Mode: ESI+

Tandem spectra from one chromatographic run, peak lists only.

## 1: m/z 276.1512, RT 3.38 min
86.094 ... 95; 90.947 ... 91; 149.023 ... 177; 154.961 ... 95; 158.972 ... 168;
176.986 ... 999; 194.117 ... 82; 194.997 ... 177; 196.004 ... 127; 200.001 ... 152;
202.999 ... 236; 221.010 ... 91; 230.136 ... 282; 231.142 ... 113

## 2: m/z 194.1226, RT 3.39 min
79.061 ... 132; 106.990 ... 185; 107.047 ... 873; 125.962 ... 281; 132.081 ... 227;
135.045 ... 999; 135.062 ... 185; 136.042 ... 180; 136.985 ... 180; 137.046 ... 185;
138.071 ... 365; 148.030 ... 161; 150.046 ... 174; 161.960 ... 168

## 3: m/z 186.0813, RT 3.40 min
84.959 ... 339; 112.075 ... 999; 113.963 ... 194; 116.987 ... 176; 140.068 ... 660;
140.092 ... 212; 141.073 ... 188; 142.077 ... 375; 143.975 ... 182; 148.962 ... 242;
148.985 ... 176; 155.977 ... 194; 156.059 ... 194; 163.045 ... 206

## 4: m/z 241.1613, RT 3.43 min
95.098 ... 945; 99.045 ... 702; 100.043 ... 945; 109.041 ... 729; 117.056 ... 891;
133.088 ... 864; 140.048 ... 783; 150.059 ... 783; 159.971 ... 864; 164.043 ... 675;
167.968 ... 675; 181.914 ... 783; 193.123 ... 999; 224.077 ... 702

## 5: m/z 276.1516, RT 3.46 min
132.998 ... 86; 148.994 ... 73; 149.023 ... 171; 153.956 ... 91; 176.985 ... 999;
177.005 ... 117; 177.986 ... 72; 194.994 ... 441; 195.995 ... 83; 200.000 ... 155;
202.998 ... 162; 230.142 ... 84; 236.029 ... 55; 237.037 ... 57

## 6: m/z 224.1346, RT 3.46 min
91.053 ... 999; 93.066 ... 412; 93.073 ... 695; 93.094 ... 228; 95.049 ... 228;
119.060 ... 152; 120.056 ... 278; 121.067 ... 914; 165.056 ... 860; 166.059 ... 511;
178.121 ... 282; 179.994 ... 148; 201.040 ... 157; 202.961 ... 215

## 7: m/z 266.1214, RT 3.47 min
84.043 ... 742; 92.048 ... 380; 120.042 ... 336; 121.053 ... 526; 131.079 ... 256;
132.068 ... 252; 137.072 ... 769; 147.089 ... 252; 175.091 ... 999; 176.982 ... 195;
179.012 ... 195; 182.993 ... 186; 203.082 ... 548; 204.953 ... 230

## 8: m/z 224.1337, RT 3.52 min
91.053 ... 800; 93.069 ... 349; 93.083 ... 164; 95.044 ... 115; 103.056 ... 273;
106.044 ... 90; 120.060 ... 93; 121.064 ... 300; 153.952 ... 112; 165.055 ... 999;
166.060 ... 139; 177.966 ... 161; 201.001 ... 87; 222.100 ... 90

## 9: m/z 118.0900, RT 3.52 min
71.958 ... 53; 72.938 ... 96; 91.054 ... 148; 118.089 ... 999

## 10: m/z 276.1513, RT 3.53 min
132.995 ... 170; 135.945 ... 193; 148.990 ... 172; 153.954 ... 218; 158.972 ... 253;
176.972 ... 179; 176.985 ... 999; 176.995 ... 301; 194.996 ... 232; 196.003 ... 156;
199.996 ... 142; 203.001 ... 289; 205.012 ... 250; 221.020 ... 145

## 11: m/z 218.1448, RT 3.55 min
72.937 ... 198; 85.031 ... 267; 86.033 ... 206; 100.969 ... 168; 114.046 ... 130;
132.998 ... 671; 134.975 ... 126; 135.948 ... 206; 136.955 ... 400; 144.103 ... 244;
148.989 ... 286; 159.064 ... 130; 176.988 ... 999; 189.096 ... 126

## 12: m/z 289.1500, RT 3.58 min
123.092 ... 999; 153.062 ... 553; 157.059 ... 553; 191.023 ... 446; 193.096 ... 461;
211.015 ... 507; 217.098 ... 630; 221.933 ... 492; 228.078 ... 492; 235.064 ... 430;
235.111 ... 815; 250.068 ... 492; 271.232 ... 446; 286.893 ... 492

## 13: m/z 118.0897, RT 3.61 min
69.985 ... 24; 111.946 ... 98; 118.087 ... 999

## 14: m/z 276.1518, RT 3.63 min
108.958 ... 98; 118.981 ... 116; 132.995 ... 294; 146.992 ... 117; 149.020 ... 231;
151.003 ... 96; 153.959 ... 186; 176.984 ... 999; 177.989 ... 93; 194.996 ... 244;
202.993 ... 117; 204.011 ... 102; 205.009 ... 100; 221.009 ... 117

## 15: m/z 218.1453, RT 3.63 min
85.029 ... 949; 106.981 ... 187; 130.980 ... 319; 132.995 ... 281; 148.990 ... 250;
151.000 ... 293; 153.956 ... 244; 159.968 ... 325; 166.998 ... 350; 172.994 ... 331;
174.015 ... 237; 176.978 ... 425; 176.989 ... 319; 194.993 ... 999

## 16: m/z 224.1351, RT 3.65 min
91.056 ... 713; 93.070 ... 954; 94.072 ... 135; 103.055 ... 151; 121.065 ... 114;
122.066 ... 122; 149.023 ... 232; 163.037 ... 257; 165.055 ... 999; 165.066 ... 334;
166.055 ... 302; 170.070 ... 118; 182.050 ... 135; 187.166 ... 118

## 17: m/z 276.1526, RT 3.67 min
136.952 ... 105; 148.989 ... 185; 149.023 ... 125; 153.954 ... 110; 162.968 ... 93;
175.986 ... 88; 175.995 ... 85; 176.986 ... 999; 177.004 ... 143; 177.982 ... 85;
194.996 ... 394; 195.994 ... 96; 203.011 ... 97; 236.039 ... 91

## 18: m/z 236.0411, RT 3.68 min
97.006 ... 639; 106.992 ... 434; 118.089 ... 516; 118.937 ... 311; 125.003 ... 811;
135.950 ... 442; 148.986 ... 426; 151.162 ... 287; 152.999 ... 426; 153.950 ... 385;
170.018 ... 336; 170.118 ... 287; 176.982 ... 999; 193.031 ... 295

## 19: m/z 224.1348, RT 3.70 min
79.055 ... 140; 89.034 ... 74; 91.054 ... 320; 93.069 ... 523; 93.081 ... 192;
95.048 ... 83; 120.053 ... 92; 121.065 ... 277; 130.966 ... 77; 141.053 ... 74;
165.055 ... 999; 165.103 ... 88; 208.068 ... 74; 224.131 ... 735

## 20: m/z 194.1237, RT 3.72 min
92.022 ... 164; 107.052 ... 339; 115.056 ... 194; 121.083 ... 200; 125.005 ... 309;
129.083 ... 164; 135.044 ... 999; 135.062 ... 200; 136.057 ... 357; 137.067 ... 200;
138.078 ... 176; 151.096 ... 182; 152.999 ... 170; 184.880 ... 176

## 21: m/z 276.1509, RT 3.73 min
120.958 ... 143; 132.998 ... 172; 149.024 ... 351; 172.006 ... 143; 176.983 ... 999;
177.986 ... 151; 190.999 ... 166; 194.995 ... 469; 196.000 ... 210; 200.000 ... 287;
203.002 ... 305; 219.056 ... 190; 230.144 ... 215; 236.033 ... 379

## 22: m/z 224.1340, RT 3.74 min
81.032 ... 81; 91.057 ... 328; 93.072 ... 861; 102.045 ... 181; 103.048 ... 109;
119.050 ... 156; 121.066 ... 275; 134.061 ... 78; 135.975 ... 78; 144.054 ... 91;
150.987 ... 81; 165.053 ... 999; 166.057 ... 87; 207.077 ... 81

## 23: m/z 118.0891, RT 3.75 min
73.995 ... 171; 105.038 ... 999; 106.940 ... 628; 108.056 ... 770; 116.073 ... 428

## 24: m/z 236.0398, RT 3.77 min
102.946 ... 235; 116.912 ... 242; 117.957 ... 325; 146.062 ... 250; 148.020 ... 288;
153.012 ... 235; 153.033 ... 250; 153.953 ... 235; 175.021 ... 590; 176.985 ... 946;
177.994 ... 242; 193.030 ... 999; 194.998 ... 484; 219.028 ... 235

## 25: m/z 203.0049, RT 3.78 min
72.938 ... 291; 90.949 ... 250; 97.969 ... 325; 113.965 ... 258; 116.950 ... 250;
131.976 ... 350; 132.992 ... 266; 136.962 ... 275; 148.964 ... 358; 154.963 ... 341;
159.981 ... 283; 165.035 ... 266; 177.999 ... 999; 179.041 ... 283

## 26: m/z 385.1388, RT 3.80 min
84.044 ... 54; 88.021 ... 193; 121.072 ... 42; 134.026 ... 359; 136.062 ... 999;
137.084 ... 47; 169.065 ... 48; 225.956 ... 49; 228.092 ... 52; 250.072 ... 228;
298.936 ... 47; 306.943 ... 51; 329.218 ... 48; 368.029 ... 45

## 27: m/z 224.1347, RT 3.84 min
84.964 ... 87; 91.053 ... 207; 92.886 ... 45; 93.069 ... 459; 93.084 ... 58;
119.049 ... 48; 121.063 ... 171; 121.082 ... 47; 142.082 ... 45; 163.039 ... 53;
165.054 ... 999; 178.118 ... 54; 195.053 ... 62; 206.105 ... 47

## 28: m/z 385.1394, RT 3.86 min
84.040 ... 35; 88.020 ... 349; 88.028 ... 100; 97.029 ... 103; 134.027 ... 562;
135.028 ... 63; 136.062 ... 999; 136.073 ... 161; 193.062 ... 34; 209.096 ... 35;
221.013 ... 36; 250.075 ... 133; 254.884 ... 36; 367.131 ... 35

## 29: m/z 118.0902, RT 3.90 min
102.053 ... 109; 105.039 ... 112; 111.988 ... 78; 115.056 ... 81; 118.088 ... 999

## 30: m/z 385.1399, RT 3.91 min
88.021 ... 674; 107.954 ... 60; 134.028 ... 564; 136.062 ... 999; 137.066 ... 180;
146.092 ... 62; 192.913 ... 62; 196.875 ... 64; 213.898 ... 66; 250.075 ... 265;
250.105 ... 74; 332.010 ... 66; 365.145 ... 64; 369.882 ... 76

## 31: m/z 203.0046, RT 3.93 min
86.094 ... 281; 88.954 ... 223; 91.057 ... 289; 103.967 ... 231; 118.942 ... 231;
125.957 ... 248; 131.975 ... 719; 132.953 ... 264; 151.993 ... 281; 154.965 ... 999;
159.981 ... 231; 162.920 ... 231; 183.080 ... 256; 185.093 ... 223

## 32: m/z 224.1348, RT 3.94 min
91.053 ... 748; 92.060 ... 114; 93.065 ... 425; 93.072 ... 490; 95.054 ... 144;
103.056 ... 125; 121.067 ... 597; 122.047 ... 140; 135.048 ... 281; 152.986 ... 114;
165.055 ... 999; 165.072 ... 243; 165.098 ... 140; 222.161 ... 118

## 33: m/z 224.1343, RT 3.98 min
91.055 ... 405; 92.065 ... 142; 93.070 ... 886; 103.055 ... 84; 121.065 ... 699;
122.066 ... 145; 123.088 ... 95; 129.994 ... 84; 159.952 ... 89; 165.055 ... 999;
165.080 ... 126; 167.047 ... 113; 180.066 ... 87; 197.090 ... 105

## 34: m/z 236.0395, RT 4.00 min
93.034 ... 135; 117.958 ... 178; 125.003 ... 999; 143.011 ... 135; 152.996 ... 287;
163.009 ... 201; 173.043 ... 155; 175.018 ... 205; 176.984 ... 561; 193.030 ... 170;
194.996 ... 352; 195.989 ... 135; 200.006 ... 182; 219.078 ... 147

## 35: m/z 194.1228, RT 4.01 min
105.069 ... 157; 107.053 ... 674; 133.080 ... 163; 135.032 ... 134; 135.045 ... 999;
136.064 ... 168; 138.066 ... 163; 139.087 ... 110; 145.883 ... 58; 151.023 ... 343;
153.027 ... 64; 172.965 ... 192; 186.949 ... 134

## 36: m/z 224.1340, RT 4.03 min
84.962 ... 110; 91.055 ... 999; 92.058 ... 185; 93.071 ... 930; 93.080 ... 168;
95.048 ... 141; 105.042 ... 148; 121.066 ... 240; 155.003 ... 110; 165.055 ... 893;
165.067 ... 192; 166.059 ... 247; 206.082 ... 189; 224.133 ... 477

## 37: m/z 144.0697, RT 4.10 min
98.060 ... 999; 99.065 ... 125; 100.061 ... 47; 144.070 ... 130

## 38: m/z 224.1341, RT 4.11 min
91.055 ... 717; 92.061 ... 141; 93.073 ... 338; 94.073 ... 136; 95.050 ... 318;
102.042 ... 97; 103.053 ... 190; 120.053 ... 238; 121.064 ... 446; 122.037 ... 113;
163.951 ... 102; 165.056 ... 999; 165.071 ... 192; 166.048 ... 113

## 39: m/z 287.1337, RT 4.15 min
98.062 ... 600; 98.084 ... 39; 144.066 ... 999; 144.084 ... 126; 145.065 ... 54;
145.990 ... 39; 150.989 ... 71; 161.109 ... 41; 185.030 ... 74; 185.040 ... 81;
187.999 ... 41; 221.887 ... 40; 242.056 ... 51; 242.091 ... 39

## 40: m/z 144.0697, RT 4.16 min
98.060 ... 999; 99.064 ... 112

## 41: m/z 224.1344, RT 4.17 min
91.054 ... 669; 93.069 ... 425; 94.058 ... 61; 96.052 ... 63; 103.054 ... 122;
119.049 ... 175; 121.067 ... 177; 165.054 ... 999; 165.068 ... 218; 166.054 ... 120;
178.126 ... 69; 196.971 ... 63; 218.001 ... 65; 219.933 ... 65

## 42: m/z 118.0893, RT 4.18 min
84.044 ... 92; 105.036 ... 121; 105.045 ... 105; 118.086 ... 999

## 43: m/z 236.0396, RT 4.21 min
112.109 ... 111; 125.000 ... 129; 140.066 ... 122; 148.987 ... 167; 153.955 ... 178;
153.978 ... 108; 161.991 ... 122; 167.007 ... 108; 176.985 ... 999; 185.983 ... 111;
193.029 ... 546; 194.996 ... 108; 206.081 ... 150; 219.039 ... 198

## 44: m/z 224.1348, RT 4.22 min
77.038 ... 53; 91.056 ... 408; 91.067 ... 74; 92.060 ... 79; 93.069 ... 616;
94.074 ... 65; 103.051 ... 94; 119.047 ... 59; 121.065 ... 381; 163.037 ... 102;
165.055 ... 999; 166.045 ... 79; 166.058 ... 220; 222.108 ... 76

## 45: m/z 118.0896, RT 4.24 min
71.010 ... 18; 105.041 ... 111; 118.086 ... 999

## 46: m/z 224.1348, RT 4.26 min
91.054 ... 693; 93.069 ... 999; 95.050 ... 136; 102.047 ... 69; 103.053 ... 111;
105.044 ... 109; 119.053 ... 121; 121.067 ... 358; 148.039 ... 77; 165.055 ... 984;
165.070 ... 170; 166.055 ... 103; 181.134 ... 67; 215.106 ... 71

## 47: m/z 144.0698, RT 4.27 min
78.080 ... 85; 85.030 ... 42; 97.063 ... 106; 98.059 ... 999; 98.863 ... 45;
98.891 ... 30; 99.063 ... 112; 99.072 ... 73; 114.019 ... 33; 120.957 ... 67;
125.134 ... 97; 136.950 ... 160

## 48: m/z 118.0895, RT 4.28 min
69.998 ... 23; 96.049 ... 27; 104.912 ... 30; 107.946 ... 72; 118.088 ... 999

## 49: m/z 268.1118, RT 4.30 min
119.037 ... 134; 136.062 ... 999; 137.059 ... 83; 137.071 ... 41; 227.104 ... 33

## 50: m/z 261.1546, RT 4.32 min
86.098 ... 361; 89.963 ... 168; 136.960 ... 163; 143.014 ... 307; 152.061 ... 173;
153.959 ... 242; 159.968 ... 999; 160.988 ... 228; 177.977 ... 173; 197.015 ... 247;
202.019 ... 237; 203.000 ... 415; 220.995 ... 163; 221.058 ... 173

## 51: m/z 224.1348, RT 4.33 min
91.055 ... 487; 91.068 ... 85; 93.070 ... 472; 93.081 ... 152; 102.048 ... 80;
115.056 ... 78; 119.049 ... 169; 121.064 ... 513; 122.070 ... 139; 135.042 ... 84;
165.055 ... 999; 165.078 ... 81; 166.056 ... 149; 209.123 ... 85

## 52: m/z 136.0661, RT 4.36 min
90.964 ... 344; 91.070 ... 356; 91.936 ... 276; 91.949 ... 184; 94.041 ... 276;
106.066 ... 333; 109.076 ... 138; 119.035 ... 999; 119.052 ... 321

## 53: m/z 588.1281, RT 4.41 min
136.063 ... 875; 225.998 ... 362; 240.990 ... 248; 248.994 ... 471; 249.993 ... 269;
280.011 ... 342; 303.006 ... 264; 330.124 ... 197; 340.028 ... 999; 350.113 ... 191;
393.037 ... 212; 453.050 ... 362; 457.083 ... 554; 458.081 ... 305

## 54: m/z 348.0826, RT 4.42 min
84.047 ... 139; 94.045 ... 158; 118.962 ... 129; 136.059 ... 999; 136.072 ... 507;
148.056 ... 139; 168.079 ... 172; 202.103 ... 143; 221.986 ... 186; 238.033 ... 129;
250.039 ... 148; 254.056 ... 129; 288.953 ... 148; 306.927 ... 134

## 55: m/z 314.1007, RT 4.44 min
97.029 ... 235; 119.036 ... 35; 136.062 ... 999; 137.063 ... 64; 164.056 ... 132;
179.038 ... 40; 250.094 ... 39; 296.082 ... 106; 314.097 ... 102

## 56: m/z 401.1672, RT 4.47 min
130.054 ... 176; 176.072 ... 346; 178.084 ... 234; 208.057 ... 143; 222.076 ... 389;
240.093 ... 121; 256.084 ... 146; 267.110 ... 149; 317.114 ... 999; 347.137 ... 155;
365.136 ... 741; 365.161 ... 213; 366.136 ... 264; 383.150 ... 252

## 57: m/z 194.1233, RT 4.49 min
79.053 ... 34; 89.039 ... 66; 105.042 ... 37; 105.071 ... 39; 105.083 ... 36;
107.050 ... 340; 107.060 ... 102; 108.051 ... 79; 135.045 ... 999; 135.073 ... 45;
136.048 ... 228; 136.064 ... 47; 175.049 ... 46; 176.067 ... 41

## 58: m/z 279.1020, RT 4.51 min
118.942 ... 352; 134.977 ... 234; 136.951 ... 259; 148.989 ... 279; 149.024 ... 733;
153.954 ... 781; 153.973 ... 253; 176.985 ... 999; 177.986 ... 266; 194.997 ... 275;
202.999 ... 320; 219.060 ... 343; 236.036 ... 333; 238.049 ... 346

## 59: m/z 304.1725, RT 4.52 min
93.044 ... 106; 97.033 ... 103; 105.033 ... 96; 113.058 ... 235; 147.074 ... 96;
151.145 ... 96; 154.078 ... 103; 173.097 ... 112; 194.077 ... 99; 201.104 ... 999;
201.124 ... 370; 202.013 ... 142; 202.103 ... 103; 260.174 ... 509

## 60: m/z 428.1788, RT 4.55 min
97.028 ... 205; 131.049 ... 219; 134.058 ... 371; 136.060 ... 246; 159.080 ... 212;
164.071 ... 198; 186.112 ... 208; 247.072 ... 236; 266.113 ... 270; 344.126 ... 406;
344.149 ... 253; 392.143 ... 999; 392.213 ... 187; 410.157 ... 517
